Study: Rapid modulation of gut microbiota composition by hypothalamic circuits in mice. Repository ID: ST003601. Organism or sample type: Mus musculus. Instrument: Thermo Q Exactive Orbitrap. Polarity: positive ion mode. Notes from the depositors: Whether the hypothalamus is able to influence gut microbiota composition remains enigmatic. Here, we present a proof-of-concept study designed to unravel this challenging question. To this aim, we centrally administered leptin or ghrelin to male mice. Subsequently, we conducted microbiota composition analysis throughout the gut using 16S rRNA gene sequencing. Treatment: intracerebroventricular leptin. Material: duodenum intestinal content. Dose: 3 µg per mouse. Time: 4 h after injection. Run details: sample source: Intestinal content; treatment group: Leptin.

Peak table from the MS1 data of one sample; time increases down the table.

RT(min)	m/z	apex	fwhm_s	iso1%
26.18	116.0706	1.4e6	42	-
26.18	76.0394	6.2e5	64	-
26.18	74.0601	4.8e5	74	-
26.18	211.9519	4.1e4	228	-
26.18	114.0337	4.0e4	270	-
26.18	215.9837	2.6e4	39	-
26.24	102.0914	4.6e5	55	-
26.24	266.8767	4.4e4	189	-
26.24	224.8921	2.9e4	132	-
26.24	191.8854	2.6e4	48	-
26.34	250.9028	7.4e4	202	-
26.40	83.0805	1.6e5	13	-
26.50	107.9668	1.6e6	241	-
26.50	116.0706	1.4e6	42	-
26.50	172.1332	2.7e4	48	-
26.50	182.1387	2.6e4	22	-
26.56	90.0550	1.7e6	16	-
26.56	144.9821	1.6e6	71	-
26.56	130.0863	1.1e6	58	-
26.56	104.0706	6.2e5	32	-
26.56	79.9898	4.6e5	55	-
26.56	192.9444	3.5e5	219	-
26.56	520.5087	3.3e5	883	-
26.56	61.0399	3.2e5	106	-
26.56	199.9752	2.6e5	276	-
26.56	183.9888	6.7e4	263	-
26.56	181.8992	6.3e4	202	-
26.56	125.9388	3.9e4	212	-
26.56	376.3411	3.3e4	77	-
26.56	369.2631	3.2e4	45	-
26.56	184.1081	3.1e4	193	-
26.61	103.9552	7.0e4	267	-
26.61	158.0924	3.0e4	148	-
26.61	149.0743	2.8e4	42	-
26.66	180.0218	2.8e4	109	-
26.72	82.0527	7.1e4	129	-
26.77	503.5011	4.0e4	276	-
26.82	114.0710	7.8e4	29	-
26.88	165.9254	1.7e5	254	-
26.88	96.0574	6.7e4	68	-
26.88	191.9621	3.6e4	257	-
26.88	68.0452	2.9e4	132	-
26.93	180.9897	8.6e4	190	-
26.93	85.0761	3.3e4	32	-
26.93	202.1550	3.1e4	103	-
26.98	199.9172	4.3e4	199	-
26.98	134.9664	2.6e4	251	-
27.04	137.0458	1.4e6	67	-
27.04	190.1073	4.1e4	58	-
27.04	213.1233	3.6e4	116	-
27.04	199.1076	3.4e4	22	-
27.04	192.0767	3.2e4	26	-
27.04	231.1702	3.2e4	106	-
27.04	179.1179	2.6e4	58	-
27.09	214.1548	2.8e4	39	-
27.14	148.9934	7.1e5	266	-
27.14	84.0574	6.1e5	218	-
27.14	108.0682	5.3e5	154	-
27.14	72.0809	4.9e5	138	-
27.14	120.0556	2.3e5	199	-
27.14	208.9183	1.5e5	215	-
27.14	241.0017	1.4e5	247	-
27.14	167.9224	5.8e4	196	-
27.14	223.8839	4.2e4	129	-
27.14	90.0944	4.0e4	23	-
27.14	171.1127	3.0e4	196	-
27.14	225.8809	2.8e4	32	-
27.14	424.3051	2.7e4	74	-
27.20	116.0706	1.3e6	26	-
27.20	130.0863	1.2e6	51	-
27.20	104.0706	6.9e5	42	-
27.20	76.0394	4.9e5	32	-
27.20	60.0811	3.6e5	331	-
27.20	84.0442	5.3e4	29	-
27.20	80.0326	3.0e4	68	-
27.20	307.8025	2.9e4	148	-
27.25	94.0526	5.0e5	116	-
27.25	61.0399	3.6e5	13	-
27.25	112.0393	3.5e4	42	-
27.25	538.5195	3.1e4	19	-
27.41	84.0807	8.5e5	68	-
27.41	83.0405	1.9e5	48	-
27.41	82.0527	8.1e4	55	-
27.41	114.0704	8.0e4	96	-
27.41	221.0256	2.7e4	87	-
27.52	137.0458	9.7e5	23	-
27.58	74.0965	9.7e5	42	-
27.58	108.0682	6.0e5	39	-
27.58	96.0637	4.3e5	26	-
27.58	79.9898	4.3e5	23	-
27.58	164.9673	3.7e4	234	-
27.58	180.0878	3.3e4	39	-
27.58	133.0317	3.2e4	164	-
27.63	82.0481	8.0e5	22	-
27.63	84.0442	6.4e4	29	-
27.63	95.0572	6.4e4	238	-
27.63	189.8883	5.3e4	180	-
27.63	142.0975	2.9e4	138	-
27.63	95.0850	2.6e4	54	-
27.68	130.0863	1.5e6	29	-
27.68	116.0706	1.4e6	22	-
27.68	137.0459	1.3e6	22	-
27.68	76.0394	5.5e5	22	-
27.68	74.0601	3.4e5	22	-
27.68	231.1702	3.7e4	128	-
27.68	214.1185	3.3e4	164	-
27.68	199.1076	3.3e4	115	-
27.79	210.1237	3.2e4	83	-
27.84	83.0802	2.0e5	32	-
27.90	85.0761	4.0e4	35	-
27.95	60.0447	4.5e5	74	-
27.95	191.8853	3.9e4	87	-
27.95	330.3274	2.7e4	13	-
27.95	194.0924	2.6e4	270	-
27.95	137.1074	2.5e4	22	-
28.00	76.0393	4.8e5	16	-
28.00	96.0637	4.3e5	22	-
28.00	83.0398	2.5e5	35	-
28.00	66.0340	2.1e5	19	-
28.00	232.9115	1.1e5	180	-
28.00	352.2963	3.3e4	131	-
28.00	188.0917	2.6e4	74	-
28.06	141.0481	3.5e4	270	-
28.06	112.0393	2.8e4	26	-
28.11	130.0862	1.5e6	13	-
28.11	82.0481	8.9e5	19	-
28.11	95.0561	5.4e4	70	-
28.11	134.0447	4.2e4	154	-
28.16	107.9668	1.1e6	64	-
28.16	137.0460	7.7e5	22	-
28.16	83.0804	2.7e5	22	-
28.16	172.9563	2.3e5	237	-
28.16	215.9793	7.9e4	208	-
28.16	114.0629	7.3e4	16	-
28.16	81.0648	5.4e4	35	-
28.16	247.8468	5.3e4	138	-
28.16	198.0873	4.1e4	292	-
28.16	61.0844	3.0e4	77	-
28.22	84.0442	1.1e5	29	-
28.22	441.3399	5.6e4	80	-
28.22	392.3152	2.7e4	231	-
28.27	213.9828	3.0e5	225	-
28.27	110.0200	2.3e5	163	-
28.27	174.9533	6.5e4	192	-
28.27	249.8439	4.2e4	144	-
28.32	116.0706	1.5e6	45	-
28.32	104.0706	7.7e5	71	-
28.32	108.0682	6.4e5	26	-
28.32	115.0695	5.7e5	74	-
28.32	94.0525	5.5e5	167	-
28.32	76.0393	4.5e5	19	-
28.32	60.0810	3.2e5	35	-
28.32	230.9148	2.0e5	180	-
28.32	324.2894	6.9e4	189	-
28.32	81.0252	6.5e4	144	-
28.32	159.1127	3.5e4	141	-
28.32	105.0699	3.4e4	67	-
28.32	190.1073	3.0e4	118	-
28.32	158.0812	3.0e4	131	-
28.32	368.3155	2.6e4	122	-
28.32	848.7671	2.6e4	19	-
28.38	74.0965	1.0e6	16	-
28.43	66.0340	2.3e5	29	-
28.43	232.9886	3.6e4	189	-
28.43	68.0451	3.2e4	125	-
28.43	168.1131	2.7e4	22	-
28.43	292.2267	2.6e4	29	-
28.48	108.0682	6.1e5	19	-
28.48	88.0757	4.8e5	70	-
28.48	62.0603	3.5e5	45	-
28.48	220.9774	4.5e4	125	-
28.48	114.0727	3.2e4	38	-
28.48	376.3409	3.0e4	115	-
28.54	76.0394	4.5e5	42	-
28.59	60.0811	3.3e5	51	-
28.59	84.0442	1.4e5	19	-
28.59	114.0622	7.3e4	58	-
28.59	390.2998	3.6e4	205	-
28.59	263.0242	3.1e4	22	-
28.59	189.1022	2.8e4	67	-
28.64	146.9803	8.0e5	517	-
28.64	123.0552	8.0e5	289	-
28.64	83.0580	7.5e5	51	-
28.64	72.0809	7.3e5	61	-
28.64	502.4981	9.3e4	183	-
28.64	82.0527	9.3e4	189	-
28.64	182.0924	4.7e4	86	-
28.64	212.1392	2.8e4	90	-
28.70	84.0574	9.9e5	87	-
28.70	108.0682	6.0e5	26	-
28.70	96.0637	4.9e5	77	-
28.70	81.0423	1.2e5	22	-
28.70	225.9594	1.2e5	144	-
28.70	114.0704	7.7e4	58	-
28.70	103.0947	6.8e4	99	-
28.70	81.0641	5.8e4	205	-
28.70	406.2944	4.7e4	106	-
28.70	372.2895	3.4e4	77	-
28.70	186.0872	3.3e4	102	-
28.70	205.8623	3.1e4	67	-
28.70	295.2264	3.1e4	70	-
28.70	172.1079	3.0e4	115	-
28.70	304.2995	2.9e4	22	-
28.70	180.0766	2.8e4	67	-
28.70	379.2838	2.8e4	64	-
28.70	354.3266	2.7e4	247	-
28.70	369.2630	2.7e4	86	-
28.70	150.0913	2.7e4	32	-
28.75	83.0630	7.8e5	32	-
28.80	72.0809	6.7e5	16	-
28.80	330.3271	3.5e4	93	-
28.80	124.0393	3.1e4	16	-
28.80	506.4926	2.8e4	58	-
28.80	191.8852	2.6e4	26	-
28.80	350.3049	2.6e4	32	-
28.86	61.0480	3.7e4	67	-
28.86	167.0563	3.4e4	102	-
28.91	105.0423	1.4e6	22	-
28.91	67.0418	3.9e5	51	-
28.96	184.9329	2.4e5	141	-
28.96	355.2836	6.1e4	83	-
28.96	186.1237	3.2e4	42	-
28.96	202.1549	2.6e4	67	-
28.96	167.0927	2.6e4	45	-
29.02	116.0706	1.6e6	29	-
29.02	74.0965	8.9e5	16	-
29.02	79.9898	3.8e5	48	-
29.02	186.9299	1.4e5	138	-
29.02	227.9562	9.1e4	106	-
29.02	758.5685	6.6e4	131	53
29.02	782.5673	4.7e4	54	-
29.02	204.0866	2.7e4	64	-
29.07	102.0913	1.0e6	109	-
29.07	84.0574	9.5e5	22	5
29.07	137.0458	8.2e5	80	-
29.07	83.0804	3.4e5	22	-
29.07	62.0603	2.8e5	77	-
29.07	83.0709	6.6e4	22	-
29.07	83.0486	6.6e4	26	-
29.07	786.5991	6.1e4	54	61
29.07	280.2632	6.0e4	74	-
29.07	151.0588	3.7e4	29	-
29.07	337.2732	3.7e4	70	-
29.07	227.1389	2.7e4	32	-
29.07	330.2787	2.7e4	42	-
29.07	170.0962	2.6e4	67	-
29.07	313.2732	2.6e4	93	-
29.12	84.0443	1.4e5	35	-
29.12	256.2633	6.6e4	64	-
29.12	83.0747	4.2e4	86	-
29.12	251.9098	3.1e4	38	-
29.12	780.5511	2.9e4	22	-
29.12	172.1331	2.7e4	177	-
29.12	189.0805	2.5e4	61	-
29.18	74.0965	8.2e5	64	-
29.18	72.0809	7.6e5	61	-
29.18	104.0706	6.7e5	26	-
29.18	108.0681	6.3e5	16	-
29.18	61.0399	6.3e5	51	-
29.18	76.0394	4.4e5	26	-
29.18	369.3512	8.2e4	80	-
29.18	196.9097	8.2e4	96	-
29.18	198.9067	7.8e4	118	-
29.18	331.2834	3.6e4	106	-
29.18	184.1081	2.9e4	26	-
29.18	82.0653	2.9e4	26	-
29.18	188.9270	2.8e4	48	-
29.23	60.0447	8.4e5	77	-
29.23	130.0499	2.6e5	115	-
29.23	72.0445	5.3e4	77	-
29.23	284.2945	3.4e4	70	-
29.23	122.0712	2.9e4	22	-
29.23	224.1854	2.6e4	64	-
29.28	113.0345	5.1e4	74	-
29.34	82.0481	7.1e5	29	-
29.34	61.0399	4.8e5	13	-
29.34	83.0401	3.2e5	54	-
29.34	83.0668	1.0e5	42	-
29.34	83.0437	4.2e4	70	-
29.34	183.1128	3.4e4	148	-
29.34	124.0393	3.2e4	26	-
29.34	123.0916	2.9e4	154	-
29.39	83.0805	2.5e5	35	-
29.44	81.0251	5.7e4	128	-
29.55	61.0399	4.1e5	126	-
29.60	95.0634	5.0e4	97	-
29.71	79.9898	3.5e5	16	-
29.76	88.0757	4.8e5	45	-
29.76	96.0574	7.0e4	151	-
29.76	146.0923	2.6e4	113	-
29.82	76.0394	3.6e5	26	-
29.82	74.0601	2.3e5	39	-
29.87	125.9388	2.6e4	81	-
29.92	116.0706	1.5e6	51	-
29.92	79.9898	3.6e5	23	-
29.98	130.1590	7.0e5	19	-
29.98	137.0458	6.4e5	29	-
29.98	104.0706	6.1e5	23	-
29.98	108.0574	1.0e5	77	-
29.98	114.0707	6.6e4	13	-
29.98	184.1080	2.8e4	74	-
29.98	90.0943	2.8e4	58	-
30.14	82.0481	7.1e5	39	-
30.14	108.0682	6.2e5	55	-
30.14	60.0811	3.0e5	61	-
30.14	81.0423	1.1e5	42	-
30.14	83.0473	3.2e4	81	-
30.19	96.0574	6.6e4	42	-
30.30	114.0700	5.2e4	55	-
30.30	137.0507	2.8e4	32	-
30.35	116.0706	1.6e6	26	-
30.35	130.1590	7.1e5	16	-
30.35	108.0682	5.8e5	19	-
30.35	83.0806	1.9e5	87	-
30.41	74.0965	8.4e5	35	-
30.41	104.0706	5.8e5	26	-
30.41	83.0578	3.8e5	42	-
30.41	76.0393	3.7e5	16	-
30.41	79.9898	3.5e5	26	-
30.41	60.0811	3.1e5	19	-
30.46	72.0809	7.3e5	55	-
30.46	88.0757	4.9e5	23	-
30.46	83.0628	3.6e5	58	-
30.46	81.0425	1.1e5	45	-
30.46	114.0624	5.5e4	29	-
30.68	62.0603	2.1e5	35	-
30.68	164.0918	2.7e4	71	-
30.84	130.1590	8.2e5	35	-
30.84	79.9898	3.8e5	81	-
30.84	96.0574	6.1e4	26	-
30.94	84.0807	1.3e6	71	-
30.94	146.9803	1.0e6	58	-
30.94	72.0809	7.8e5	65	-
30.94	108.0682	6.0e5	35	-
30.94	123.0552	5.0e5	110	-
30.94	94.0525	4.5e5	29	-
30.94	76.0394	3.9e5	81	-
31.00	116.0706	1.6e6	39	-
31.00	60.0811	3.0e5	42	-
31.00	84.0443	9.9e4	52	-
31.11	95.0635	6.2e4	100	-
31.11	114.0629	5.2e4	23	-
31.16	88.0757	5.3e5	87	-
31.16	158.0925	2.9e4	178	-
31.21	74.0965	8.5e5	68	-
31.21	108.0682	6.0e5	19	-
31.21	104.0706	5.6e5	52	-
31.21	114.0704	5.8e4	71	-
31.27	137.0458	6.8e5	78	-
31.32	82.0527	7.5e4	42	-
31.37	94.0525	4.4e5	29	-
31.37	124.0757	1.0e5	267	-
31.37	114.0620	5.8e4	48	-
31.37	81.0647	4.8e4	58	-
31.43	84.0443	1.0e5	32	-
31.43	182.0092	2.6e4	132	-
31.48	104.0706	5.0e5	16	-
31.54	60.0811	3.0e5	29	-
31.59	85.0761	2.8e4	113	-
31.64	116.0706	1.5e6	32	-
31.64	146.9803	1.1e6	45	-
31.64	130.1590	9.8e5	52	-
31.64	108.0682	6.1e5	16	-
31.64	83.0555	8.5e4	32	-
31.64	127.0614	3.4e4	120	-
31.64	90.0943	2.7e4	45	-
31.70	205.0971	3.0e4	16	-
31.91	82.0482	6.5e5	26	-
32.02	79.9898	3.7e5	13	-
32.02	60.0811	3.0e5	23	-
32.02	82.0527	6.6e4	49	-
32.08	72.0809	8.3e5	16	-
32.08	60.0447	3.2e5	23	-
32.08	96.0574	6.0e4	61	-
32.18	83.0404	1.7e5	26	-
32.24	114.0711	4.6e4	45	-
32.29	116.0706	1.6e6	29	-
32.29	60.0447	3.4e5	32	-
32.35	84.0807	1.4e6	32	-
32.35	146.9803	1.3e6	36	-
32.35	130.1590	1.3e6	32	-
32.35	74.0965	8.8e5	36	-
32.35	72.0808	7.7e5	39	-
32.35	82.0481	7.2e5	16	-
32.35	108.0682	6.5e5	49	-
32.35	88.0757	5.1e5	26	-
32.35	94.0525	4.5e5	58	-
32.35	60.0811	3.1e5	29	-
32.35	67.0418	3.0e5	61	-
32.35	81.0488	3.7e4	68	-
32.56	82.0481	7.0e5	13	-
32.61	123.0552	4.4e5	35	-
32.61	76.0393	3.3e5	29	-
32.61	84.0443	1.0e5	74	-
